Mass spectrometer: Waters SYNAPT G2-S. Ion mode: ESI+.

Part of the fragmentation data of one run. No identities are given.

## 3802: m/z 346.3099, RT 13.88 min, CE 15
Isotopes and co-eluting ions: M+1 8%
91.055=100, 152.103=61, 159.013=36, 191.118=44
192.111=34, 211.208=28, 219.853=28, 254.251=34
256.265=84, 346.311=96

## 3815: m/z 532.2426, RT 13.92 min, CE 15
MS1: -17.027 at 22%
119.088=88, 163.058=57, 169.099=100, 287.139=85
361.139=81, 362.135=66, 378.161=97, 385.246=65
411.139=67, 458.175=75

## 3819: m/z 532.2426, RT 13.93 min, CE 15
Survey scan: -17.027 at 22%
98.985=89, 133.064=62, 281.053=83, 289.130=71
313.680=67, 343.133=100, 394.163=61, 405.162=85
492.694=63, 518.233=84

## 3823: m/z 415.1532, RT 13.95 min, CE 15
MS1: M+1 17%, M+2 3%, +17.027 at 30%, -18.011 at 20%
101.101=46, 175.943=49, 177.112=54, 204.103=58
212.038=51, 233.127=55, 249.121=100, 250.051=54
255.063=90, 385.138=48

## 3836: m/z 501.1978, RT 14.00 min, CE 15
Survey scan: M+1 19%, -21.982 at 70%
172.936=19, 263.038=18, 331.125=25, 345.145=19
345.159=17, 356.312=28, 379.180=21, 403.909=17
417.946=24, 501.194=100

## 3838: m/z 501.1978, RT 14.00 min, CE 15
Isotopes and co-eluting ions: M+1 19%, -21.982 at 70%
83.077=72, 276.127=42, 330.091=44, 348.153=100
362.161=40, 364.153=39, 405.842=56, 427.667=40
488.207=40, 501.193=49

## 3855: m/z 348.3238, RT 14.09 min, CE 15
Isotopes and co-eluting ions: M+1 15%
91.054=54, 117.069=30, 128.074=41, 218.126=32
230.118=32, 230.769=37, 240.274=36, 256.264=38
276.201=32, 348.325=100

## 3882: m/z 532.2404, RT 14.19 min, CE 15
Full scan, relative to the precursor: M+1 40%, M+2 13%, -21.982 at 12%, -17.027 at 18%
281.054=60, 378.167=92, 417.149=50, 424.683=58
435.166=48, 444.173=48, 464.250=60, 486.022=100
490.256=68, 500.984=54

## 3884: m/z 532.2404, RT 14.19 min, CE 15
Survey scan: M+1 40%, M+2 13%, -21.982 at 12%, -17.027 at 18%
208.099=29, 223.221=32, 306.100=47, 306.152=32
360.155=55, 416.504=37, 450.847=100, 506.544=30
519.223=32, 532.245=33

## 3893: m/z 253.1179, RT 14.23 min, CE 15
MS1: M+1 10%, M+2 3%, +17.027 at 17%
98.060=85, 105.070=56, 137.098=84, 161.955=67
162.091=70, 188.046=100, 190.084=73, 203.918=68
207.056=58, 223.170=70

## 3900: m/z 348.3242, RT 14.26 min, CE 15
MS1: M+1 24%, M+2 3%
81.069=16, 91.054=21, 154.084=20, 225.933=17
226.929=22, 256.257=22, 256.263=15, 256.271=15
302.103=42, 348.325=100

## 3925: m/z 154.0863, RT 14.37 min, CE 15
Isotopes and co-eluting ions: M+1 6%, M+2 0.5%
57.971=41, 90.065=100, 99.128=52, 105.076=67
112.096=53, 113.071=43, 128.059=43, 135.030=96
136.024=87, 145.140=46
